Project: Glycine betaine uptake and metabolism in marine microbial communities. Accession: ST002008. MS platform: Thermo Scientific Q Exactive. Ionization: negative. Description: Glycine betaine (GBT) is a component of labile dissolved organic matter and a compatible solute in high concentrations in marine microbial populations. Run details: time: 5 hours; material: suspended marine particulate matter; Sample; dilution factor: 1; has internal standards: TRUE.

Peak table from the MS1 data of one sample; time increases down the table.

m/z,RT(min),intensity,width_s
96.0555,9.71,1.8e5,29
133.0396,9.71,1.7e5,19
135.0553,9.71,1.6e5,19
100.0391,9.71,1.6e5,43
239.1053,9.71,1.5e5,7
174.0775,9.71,1.5e5,16
117.0184,9.71,1.1e5,27
82.0398,9.73,7.4e5,12
171.0666,9.73,6.0e5,24
82.0285,9.73,6.0e5,8
134.0349,9.73,6.0e5,6
123.0552,9.73,4.9e5,6
118.0399,9.73,4.6e5,23
99.0187,9.73,4.1e5,9
111.0551,9.73,2.9e5,9
72.9918,9.73,1.1e5,7
141.0003,9.73,9.9e4,33
166.0534,9.74,6.4e5,87
194.9052,9.74,1.8e5,23
102.0547,9.74,1.7e5,18
165.0775,9.74,1.3e5,11
89.0132,9.74,1.0e5,9
116.9333,9.76,1.6e5,55
129.0909,9.76,1.5e5,26
203.0921,9.78,2.1e5,15
61.1145,9.79,8.1e5,52
60.8694,9.79,7.5e5,13
85.0282,9.79,2.8e5,13
60.9783,9.79,2.5e5,26
129.0181,9.81,8.6e5,12
61.0021,9.82,5.5e5,4
61.0268,9.84,2.8e5,11
164.0819,9.84,9.0e4,11
116.9273,9.86,6.3e5,117
120.0555,9.87,7.5e5,9
105.0446,9.87,6.5e5,11
150.0662,9.87,6.4e5,4
130.0399,9.87,6.3e5,4
71.0126,9.87,6.2e5,15
157.0509,9.87,4.8e5,8
138.0661,9.87,3.9e5,9
65.9971,9.87,3.4e5,8
125.0344,9.87,2.3e5,9
108.0554,9.87,2.2e5,8
216.0884,9.87,2.1e5,4
291.0665,9.87,1.6e5,9
167.0566,9.87,1.5e5,9
239.1057,9.87,1.2e5,10
275.0749,9.89,2.8e5,18
289.0694,9.90,4.9e5,13
227.8110,9.90,2.1e5,37
316.0884,9.90,2.0e5,8
60.9566,9.92,3.6e5,53
114.9350,9.92,2.4e5,45
275.0620,9.92,1.1e5,9
61.0165,9.94,1.0e6,10
115.0389,9.94,2.0e5,72
116.0058,9.94,1.7e5,10
82.0398,9.95,8.2e5,4
61.0367,9.95,1.8e5,20
171.1381,9.95,1.7e5,57
199.1696,9.95,9.4e4,16
143.1066,9.98,2.4e5,87
63.9994,9.98,2.1e5,21
129.0909,9.98,1.3e5,9
173.0813,10.00,3.9e5,12
205.1592,10.03,2.6e5,17
246.9296,10.03,1.8e5,18
128.0341,10.03,1.3e5,8
117.9275,10.03,1.2e5,14
293.1758,10.05,1.8e5,71
145.0509,10.06,9.6e5,4
91.0289,10.06,8.9e5,4
163.0616,10.06,6.9e5,4
131.0352,10.06,6.3e5,5
171.0666,10.06,6.3e5,4
130.0399,10.06,6.3e5,4
148.0505,10.06,5.9e5,4
133.0508,10.06,4.9e5,6
159.0666,10.06,4.6e5,3
122.0348,10.06,4.4e5,5
96.9588,10.06,2.8e5,6
96.9761,10.06,1.7e5,12
161.0452,10.06,1.7e5,8
146.0713,10.06,1.5e5,8
238.9484,10.06,1.1e5,6
125.8988,10.06,1.0e5,11
227.8073,10.08,2.1e5,11
414.1628,10.08,1.6e5,13
245.0429,10.11,9.2e5,10
61.0269,10.11,3.9e5,15
237.1241,10.11,2.4e5,41
162.9591,10.11,1.6e5,19
61.0046,10.12,2.5e5,44
256.2361,10.12,1.4e5,13
148.9610,10.12,1.1e5,7
60.8694,10.15,7.6e5,10
118.0398,10.15,6.1e5,4
121.0283,10.15,4.4e5,53
164.0343,10.15,1.3e5,14
